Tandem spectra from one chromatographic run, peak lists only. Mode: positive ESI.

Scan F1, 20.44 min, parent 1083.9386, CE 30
x: [135.1172,266.7393,307.2982,310.3116,589.5574]
intensity: [2009,1629,4621,9999,5493]

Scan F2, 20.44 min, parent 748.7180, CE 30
x: [79.2777,88.1120,92.5541,96.0772,230.8745,318.5728,324.4182]
intensity: [5102,9999,5737,5517,5527,4987,4858]

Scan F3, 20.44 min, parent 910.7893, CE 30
x: [95.0856,97.1012,109.1015,129.8987,133.0324,219.0755,588.5085,611.5005,900.4817]
intensity: [7455,7255,9999,5463,5371,5468,7192,6840,6884]

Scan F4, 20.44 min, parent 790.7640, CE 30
x: [88.1119,89.0599,133.0856,184.0740,533.4493,561.4943]
intensity: [9999,128,205,141,134,119]

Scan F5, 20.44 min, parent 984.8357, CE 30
x: [310.3102,460.4230,577.5545,901.1472]
intensity: [6943,1131,9999,1089]

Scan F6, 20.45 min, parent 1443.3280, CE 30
x: [227.8055,322.7390]
intensity: [9276,9999]

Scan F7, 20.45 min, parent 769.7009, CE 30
x: [184.0749,313.3861,473.4321]
intensity: [9467,9999,9384]

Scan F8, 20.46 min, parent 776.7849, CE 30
x: [88.1121,102.1275,133.0867,353.6990]
intensity: [351,9999,226,234]

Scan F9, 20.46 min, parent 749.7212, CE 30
x: [88.1119,180.0437,377.9258]
intensity: [9999,471,489]

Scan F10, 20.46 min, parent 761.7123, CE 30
x: [88.1119,308.4057]
intensity: [9999,853]

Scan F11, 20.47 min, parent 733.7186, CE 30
x: [88.1123,178.1465,195.9343,463.3587]
intensity: [9999,8778,7363,7074]

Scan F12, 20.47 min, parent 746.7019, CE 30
x: [89.0596,97.1011,123.8950,133.0861]
intensity: [9999,3254,2455,8666]

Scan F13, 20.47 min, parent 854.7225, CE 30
x: [93.9090,95.0851,99.0144,141.9466,424.2457,429.9799,720.1266,854.7318]
intensity: [4804,6996,5263,4355,4826,5219,5366,9999]

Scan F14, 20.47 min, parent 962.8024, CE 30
x: [172.1638,208.1915,365.2283,468.6885,717.8604,748.2679,855.3149]
intensity: [7978,7880,7387,9999,8114,9579,8363]

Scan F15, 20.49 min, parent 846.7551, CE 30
x: [95.0855,143.9476,559.4807]
intensity: [9184,9120,9999]

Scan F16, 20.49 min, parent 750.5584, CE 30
x: [88.1119,102.1283,109.0248,138.9866,156.9737,500.9286]
intensity: [9999,211,198,212,208,219]

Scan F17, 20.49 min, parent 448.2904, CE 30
x: [88.1118,102.1279,124.9647,154.0539]
intensity: [9999,1566,832,951]

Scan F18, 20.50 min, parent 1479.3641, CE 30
x: [363.2842,597.4124,665.9288,860.7097,1097.1051]
intensity: [8749,8393,9789,9555,9999]

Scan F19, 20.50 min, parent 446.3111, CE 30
x: [53.0405,88.1119,102.1272,124.1590]
intensity: [1125,9999,4963,993]

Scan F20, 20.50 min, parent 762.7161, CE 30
x: [88.1120,140.6108,146.7256,223.4051]
intensity: [9999,823,975,810]

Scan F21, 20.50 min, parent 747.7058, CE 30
x: [81.0698,83.0861,88.1118,89.0595,97.1013,109.1010,133.0857,170.9747,315.2655,355.4340,548.3513]
intensity: [6401,4899,7621,7773,5610,5405,9999,4824,5663,5219,5410]

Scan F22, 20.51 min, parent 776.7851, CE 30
x: [88.1119,89.1089,89.1152,102.1271]
intensity: [9999,150,1017,340]

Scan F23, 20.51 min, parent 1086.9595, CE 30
x: [187.8365,381.7066,477.5303,507.8534,591.5742,592.5730,612.5267,1050.5708]
intensity: [3174,3977,3259,3835,6269,9999,3029,3759]

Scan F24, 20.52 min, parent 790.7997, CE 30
x: [88.1118,89.0594,102.1275,315.7664]
intensity: [362,105,9999,101]

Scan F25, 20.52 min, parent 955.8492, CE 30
x: [102.1274,136.1062,150.1042,156.0405,297.0831,320.9202,382.4643]
intensity: [9999,948,920,876,828,1048,962]

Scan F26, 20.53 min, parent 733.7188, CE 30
x: [88.1127,285.2773,290.7340]
intensity: [9999,7646,7450]

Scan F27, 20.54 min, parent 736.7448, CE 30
x: [88.1121,299.7554,369.7039,421.0509,577.5049]
intensity: [9999,7162,7138,8334,6938]

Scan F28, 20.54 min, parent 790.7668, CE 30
x: [88.1122,89.0594,102.1275,133.0865,200.9228]
intensity: [334,269,9999,172,144]

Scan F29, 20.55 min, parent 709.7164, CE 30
x: [83.0855,88.1123,97.1011,98.1048,102.1275,111.1165]
intensity: [7865,3093,9999,4206,5058,7631]

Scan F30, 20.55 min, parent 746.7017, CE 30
x: [88.1121,96.0146,102.1274,103.0412,118.9311,119.9758,125.0803,133.0840,398.0529,563.9728]
intensity: [9999,5390,4892,5820,4772,4780,5947,6074,5405,5551]

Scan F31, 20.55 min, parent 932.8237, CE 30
x: [107.0855,109.1014,117.0697,119.0855,121.1011,131.0853,133.1012,145.1015,201.1641,203.1806,327.2897,353.3036,611.5051,613.5213]
intensity: [8769,9491,6196,8852,7499,6869,9999,5239,7104,6767,5903,8495,7802,8612]

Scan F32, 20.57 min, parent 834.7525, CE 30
x: [95.0855,184.0731,386.1754,551.1655,614.1050,669.6448,677.0667,685.2635]
intensity: [9999,8827,8549,8832,9477,9906,7831,8324]

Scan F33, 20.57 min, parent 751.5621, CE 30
x: [88.1120,89.1153,147.1063,340.9917]
intensity: [9999,908,334,352]

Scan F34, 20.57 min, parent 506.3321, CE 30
x: [62.1615,88.1118,91.1684,102.1273,178.3779,179.1083,303.4038]
intensity: [881,9999,925,1700,958,954,848]

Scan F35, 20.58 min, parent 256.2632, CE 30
x: [54.9909,105.0652,179.7899,194.0107,196.2110,256.2629]
intensity: [965,897,917,1352,931,9999]

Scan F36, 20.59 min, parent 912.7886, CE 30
x: [96.0893,145.1020,206.2056,333.3806,526.1475,590.5223,591.5278,592.5261,611.5090]
intensity: [4912,5190,5390,5859,4834,6362,7690,9999,5253]

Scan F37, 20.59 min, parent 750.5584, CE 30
x: [88.1119,121.0595,128.0320,356.9904,391.8095,564.2133,622.4937,632.8094]
intensity: [9999,185,187,206,197,189,220,194]

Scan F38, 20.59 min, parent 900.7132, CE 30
x: [262.0907,600.4947,632.4717,900.7086]
intensity: [1835,2678,2719,9999]

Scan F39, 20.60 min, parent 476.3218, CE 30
x: [60.1793,68.1390,69.4024,88.1120,90.7675,99.8234,102.1278,142.0862,257.5670]
intensity: [1614,1782,1457,9999,1439,1442,7519,1514,1748]

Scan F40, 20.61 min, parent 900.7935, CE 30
x: [105.1440,121.1011,189.9504,233.9190,638.9985]
intensity: [8732,9999,9491,8858,9457]

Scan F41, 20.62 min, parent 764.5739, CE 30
x: [80.9057,88.1120,94.0499,102.1276]
intensity: [262,957,200,9999]

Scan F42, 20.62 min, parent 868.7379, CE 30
x: [95.0857,107.0852,109.1015,121.1014,290.9723,382.7693,499.3225,603.5319,757.9839,781.1487,868.7446]
intensity: [6855,5122,6684,5820,4641,4489,5288,6742,4582,4194,9999]

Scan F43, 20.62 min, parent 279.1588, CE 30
x: [96.6369,105.6833,149.0229]
intensity: [527,541,9999]

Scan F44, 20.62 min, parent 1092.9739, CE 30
x: [134.0576,365.9329,386.9300,457.4168,504.3459,639.7515,685.6030]
intensity: [7070,7856,8217,7885,8969,7983,9999]

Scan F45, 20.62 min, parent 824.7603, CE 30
x: [88.1124,109.1018,563.4937,793.0222]
intensity: [6421,7738,9999,6929]

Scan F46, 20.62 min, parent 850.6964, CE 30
x: [251.0380,351.1830,438.4289,610.8430,614.5710,850.6915]
intensity: [1573,1800,1782,1880,1749,9999]

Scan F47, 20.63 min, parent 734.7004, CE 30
x: [83.0863,84.0204,97.1013,291.8154,297.9904,420.7397,610.5634,660.9910]
intensity: [6825,6562,9999,7450,6894,7533,7763,7660]

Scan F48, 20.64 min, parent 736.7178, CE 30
x: [77.9389,88.1121,230.0682,586.2155]
intensity: [5327,9999,6122,5873]

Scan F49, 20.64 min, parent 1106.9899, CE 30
x: [204.8698,316.0477,339.4350,359.0195]
intensity: [7802,8354,8056,9999]

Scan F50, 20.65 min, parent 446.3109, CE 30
x: [56.2678,70.6602,84.5208,85.8163,88.1120,102.1275,103.8593]
intensity: [1045,957,1019,1035,9999,5537,1180]

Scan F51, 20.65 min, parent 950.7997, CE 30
x: [135.1173,161.1323,171.0364,257.9475,347.1431,627.5180,628.5319]
intensity: [6840,9999,6327,6196,6435,7778,8891]

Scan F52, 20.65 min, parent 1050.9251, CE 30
x: [162.9868,179.8890,472.7386,618.2577]
intensity: [8876,8813,9999,9076]

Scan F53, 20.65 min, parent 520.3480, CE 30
x: [56.6595,61.6249,88.1119,102.1279,121.2370,238.9198]
intensity: [1463,1308,9999,5585,1227,1473]

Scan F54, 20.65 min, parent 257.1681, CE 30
x: [95.9733,188.1718,207.8659,257.1679]
intensity: [1099,1094,1297,9999]

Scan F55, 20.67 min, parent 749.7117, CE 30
x: [88.1120,124.7496,228.3083,372.1124]
intensity: [9999,577,680,592]

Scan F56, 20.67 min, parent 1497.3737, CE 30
x: [221.0843,225.0434,281.0515,299.0604,355.0706,359.0295,429.0898,546.1116,951.7010]
intensity: [9999,3718,3764,8334,7143,4658,3776,3034,3386]

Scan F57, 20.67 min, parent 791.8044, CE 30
x: [88.1117,89.0591,102.1275,322.6593]
intensity: [2407,502,9999,431]

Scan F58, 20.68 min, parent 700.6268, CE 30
x: [102.1278,143.0163]
intensity: [3193,9999]

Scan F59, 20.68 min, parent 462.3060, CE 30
x: [53.9481,88.1117,102.1276,257.9253]
intensity: [1576,9999,5995,1871]

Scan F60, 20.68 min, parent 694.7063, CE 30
x: [83.0855,88.1121,97.1011,102.1274]
intensity: [5737,6308,4655,9999]

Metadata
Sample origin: Caenorhabditis elegans
Acquired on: Thermo Orbitrap ID-X Tribrid
Genotype: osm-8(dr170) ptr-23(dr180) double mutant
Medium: NGM plates with OP50, 51 mM NaCl
Time: day 1 adult
Material: whole worms (day 1 adults)
Method: positive mode lipidomics, C18
This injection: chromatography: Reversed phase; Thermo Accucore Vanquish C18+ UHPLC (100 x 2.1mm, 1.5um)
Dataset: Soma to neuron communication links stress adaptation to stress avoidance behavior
